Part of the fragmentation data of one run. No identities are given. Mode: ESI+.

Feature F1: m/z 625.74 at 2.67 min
m/z 607.120 100.0, 608.131 84.5, 582.093 28.4, 579.235 21.1, 590.136 20.3, 581.124 17.5, 589.164 15.8, 564.164 14.3, 571.195 13.0, 609.186 12.6, 563.213 12.1, 545.062 11.9, 545.989 10.6, 580.184 9.6.

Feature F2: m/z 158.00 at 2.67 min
m/z 116.907 100.0, 140.002 34.4, 102.060 8.6, 112.020 6.5, 115.971 3.9, 140.906 3.4, 130.081 3.1, 87.914 3.1.

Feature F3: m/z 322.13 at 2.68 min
m/z 304.173 100.0, 305.081 22.0, 276.107 17.7, 278.195 16.1, 286.038 12.9, 262.067 9.9, 292.150 9.3, 260.073 8.2, 294.085 8.2, 290.162 6.2, 258.114 5.6, 232.161 5.1, 276.966 4.3, 250.160 4.0.

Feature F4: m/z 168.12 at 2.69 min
m/z 150.963 100.0, 125.915 81.8, 150.044 75.3, 139.969 26.9, 122.025 15.5, 111.936 14.9, 109.966 14.5, 123.944 13.9, 124.966 11.9, 137.990 9.7, 110.890 8.3, 133.140 5.6, 97.929 5.5, 126.991 5.1.

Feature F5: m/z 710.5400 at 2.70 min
m/z 692.111 100.0, 693.029 43.9, 666.441 14.2, 680.189 13.2, 674.017 8.7, 665.901 8.7, 664.592 7.9, 622.437 7.5, 662.169 6.6, 695.107 5.5, 613.378 5.5, 328.074 4.9, 675.141 4.7, 307.133 4.7.

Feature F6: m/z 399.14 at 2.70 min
m/z 381.136 100.0, 382.086 18.3, 363.125 16.2, 353.036 13.8, 355.122 13.8, 380.225 12.2, 337.081 9.8, 369.071 7.4, 354.157 5.2, 339.064 4.3, 389.886 4.3, 364.032 3.6, 338.056 3.5, 309.023 3.5.

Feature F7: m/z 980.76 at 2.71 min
m/z 962.106 100.0, 815.257 24.1, 944.431 20.1, 804.351 17.1, 962.647 16.3, 945.188 15.2, 925.237 14.2, 548.374 13.4, 936.593 12.3, 950.437 12.1, 641.339 11.7, 963.630 11.2, 699.014 10.9, 560.436 10.8.

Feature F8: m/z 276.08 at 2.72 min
m/z 258.092 100.0, 232.078 33.6, 230.115 26.3, 259.048 19.8, 257.053 19.4, 216.108 15.5, 240.009 12.5, 231.089 11.1, 247.998 10.7, 214.159 10.4, 217.089 8.9, 215.060 8.6, 233.999 8.2, 212.106 7.3.

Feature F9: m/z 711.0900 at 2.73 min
m/z 693.087 100.0, 692.156 58.0, 667.205 22.1, 674.258 12.7, 675.107 12.7, 658.200 11.7, 688.039 9.8, 647.092 9.6, 666.379 9.4, 565.379 8.3, 525.269 8.1, 639.752 8.0, 694.119 7.8, 465.282 7.4.

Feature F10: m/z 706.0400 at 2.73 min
m/z 688.152 100.0, 687.164 69.7, 662.167 20.4, 689.167 15.2, 626.215 13.8, 675.018 13.0, 661.048 12.0, 661.588 11.9, 670.023 9.7, 669.078 9.5, 696.900 9.0, 394.430 8.2, 552.598 7.9, 679.050 7.7.

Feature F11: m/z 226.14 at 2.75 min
m/z 208.027 100.0, 180.097 16.2, 209.039 13.3, 166.136 9.6, 190.006 8.8, 198.060 6.9, 182.159 5.5, 164.070 5.1, 196.150 4.5, 217.098 3.9, 184.013 3.7, 180.993 3.4, 168.211 3.4, 126.040 3.0.

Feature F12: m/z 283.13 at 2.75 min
m/z 265.136 100.0, 264.172 27.3, 237.096 20.7, 239.116 13.0, 247.064 11.9, 219.161 9.9, 266.079 9.9, 223.129 9.4, 221.092 8.0, 238.031 5.8, 253.227 5.6, 246.076 5.1, 255.069 4.9, 236.063 4.7.

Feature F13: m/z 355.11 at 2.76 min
m/z 337.019 100.0, 336.180 26.3, 311.091 16.7, 309.096 14.9, 338.052 14.4, 319.101 10.4, 325.162 7.8, 293.095 7.7, 310.200 6.4, 295.145 4.9, 327.131 4.8, 308.144 4.0, 294.204 3.4, 291.080 3.3.

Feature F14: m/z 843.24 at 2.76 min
m/z 825.223 100.0, 824.116 38.1, 824.640 30.7, 799.227 19.0, 756.531 18.4, 826.241 17.4, 781.175 16.9, 697.310 15.8, 567.204 14.6, 639.898 14.2, 807.523 13.9, 806.933 13.9, 678.161 12.2, 803.137 11.6.

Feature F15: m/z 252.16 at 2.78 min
m/z 234.100 100.0, 192.142 22.1, 206.040 15.7, 235.047 13.4, 208.113 10.4, 180.099 7.8, 166.095 6.5, 216.055 6.3, 224.149 6.2, 210.113 6.1, 222.055 5.7, 207.033 5.0, 194.075 4.8, 135.968 4.7.

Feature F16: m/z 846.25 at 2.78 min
m/z 828.067 100.0, 810.244 27.3, 755.065 21.8, 623.369 16.2, 472.000 16.0, 314.749 15.0, 773.938 15.0, 784.278 14.5, 661.281 12.5, 434.252 12.4, 828.710 12.0, 816.642 11.2, 494.163 10.3, 671.495 10.1.

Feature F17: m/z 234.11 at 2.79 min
m/z 216.109 100.0, 188.083 23.5, 190.160 18.5, 192.040 15.0, 217.077 13.6, 204.154 12.8, 206.119 12.5, 225.274 11.1, 198.092 10.3, 173.944 7.6, 176.112 7.5, 188.946 6.0, 160.058 5.8, 219.154 5.6.

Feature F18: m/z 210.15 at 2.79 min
m/z 192.021 100.0, 149.920 22.2, 164.064 18.6, 182.073 14.3, 193.152 13.2, 166.062 9.8, 168.044 9.8, 151.122 6.1, 180.090 5.7, 174.060 5.6, 178.067 5.5, 165.079 5.1, 200.800 4.4, 123.974 4.2.

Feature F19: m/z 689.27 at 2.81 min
m/z 671.163 100.0, 645.197 31.0, 670.301 19.7, 672.501 14.9, 627.097 11.9, 671.984 9.8, 609.379 7.7, 653.487 7.6, 644.225 7.1, 628.254 6.1, 452.892 5.9, 281.030 5.6, 626.054 5.5, 634.989 5.2.

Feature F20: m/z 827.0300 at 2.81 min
m/z 808.236 100.0, 809.076 83.9, 783.173 36.7, 765.090 33.5, 791.152 32.1, 782.005 17.1, 747.272 15.8, 811.314 14.1, 370.132 13.9, 694.090 12.9, 660.371 12.5, 468.322 12.0, 290.333 10.7, 507.092 10.5.

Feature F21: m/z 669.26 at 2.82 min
m/z 651.117 100.0, 633.099 33.2, 625.182 25.9, 652.073 21.2, 650.441 15.4, 639.319 14.8, 623.223 9.2, 607.878 8.3, 339.275 7.2, 407.237 7.0, 615.217 6.9, 589.313 6.9, 607.096 6.6, 604.554 6.4.

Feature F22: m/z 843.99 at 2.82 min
m/z 825.090 100.0, 826.008 84.4, 771.499 37.8, 523.360 24.4, 700.614 24.0, 824.568 23.8, 669.224 20.2, 567.382 18.8, 440.884 18.1, 782.297 18.0, 697.425 17.2, 653.377 16.4, 808.089 15.1, 359.372 14.8.

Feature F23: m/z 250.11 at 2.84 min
m/z 232.063 100.0, 206.120 20.7, 204.098 16.3, 222.171 14.7, 232.983 10.5, 201.061 8.7, 190.073 7.8, 220.128 6.8, 214.136 5.6, 187.978 5.6, 191.074 5.4, 205.011 5.3, 169.113 5.1, 240.733 4.9.

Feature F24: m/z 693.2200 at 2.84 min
m/z 675.241 100.0, 649.232 32.4, 657.248 12.5, 631.495 9.5, 676.210 8.2, 661.401 6.9, 613.243 6.7, 547.110 6.3, 604.213 6.0, 536.668 5.8, 352.225 5.6, 647.634 5.2, 671.895 5.0, 640.814 4.8.

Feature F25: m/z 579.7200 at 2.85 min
m/z 561.182 100.0, 562.145 57.7, 535.141 18.2, 543.951 15.1, 536.161 12.5, 563.162 10.6, 533.179 9.2, 542.927 8.3, 550.249 8.0, 534.103 7.4, 500.242 6.4, 518.254 5.9, 549.261 5.7, 492.111 5.4.

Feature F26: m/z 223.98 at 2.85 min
m/z 206.038 100.0, 205.028 74.6, 180.062 13.2, 176.971 11.1, 178.091 10.9, 179.076 9.4, 165.019 9.3, 206.974 8.3, 163.929 7.8, 194.981 6.8, 181.021 6.3, 182.176 6.2, 163.106 5.7, 188.151 5.2.

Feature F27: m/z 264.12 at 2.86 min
m/z 246.019 100.0, 220.094 24.4, 218.076 24.3, 228.097 12.6, 247.040 12.5, 202.139 11.5, 236.048 10.8, 204.047 10.3, 162.146 7.7, 192.036 6.4, 200.074 6.0, 219.141 5.6, 206.067 5.5, 177.938 5.5.

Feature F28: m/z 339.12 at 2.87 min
m/z 321.064 100.0, 293.127 14.8, 303.059 12.6, 322.035 10.6, 295.144 9.9, 320.168 8.4, 277.065 7.6, 309.174 7.3, 294.073 4.5, 311.152 4.3, 275.159 3.9, 279.093 3.6.

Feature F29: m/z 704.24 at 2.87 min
m/z 685.848 100.0, 660.049 79.4, 687.073 52.6, 686.349 50.0, 642.456 39.6, 669.127 38.2, 667.838 29.9, 651.139 17.9, 674.208 16.0, 657.584 15.5, 687.599 15.1, 685.075 14.9, 462.317 13.0, 606.182 12.8.

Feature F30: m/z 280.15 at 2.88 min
m/z 262.046 100.0, 164.025 31.9, 234.118 21.7, 236.078 17.1, 263.043 16.8, 220.081 15.2, 194.051 12.3, 250.151 11.1, 218.034 8.6, 244.214 8.4, 216.099 6.5, 221.028 5.7, 252.094 5.3, 191.980 4.6.

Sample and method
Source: Ircinia campana
Mass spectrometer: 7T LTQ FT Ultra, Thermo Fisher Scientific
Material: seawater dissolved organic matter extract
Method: reverse phase LC, positive ESI, FT-ICR
Setting: near-shore hard bottom reef
Treatment: inhalant reef water
Title: MetaboLights MTBLS281 - GNPS Sponge exhalent seawater contains a unique chemical profile of dissolved organic matter
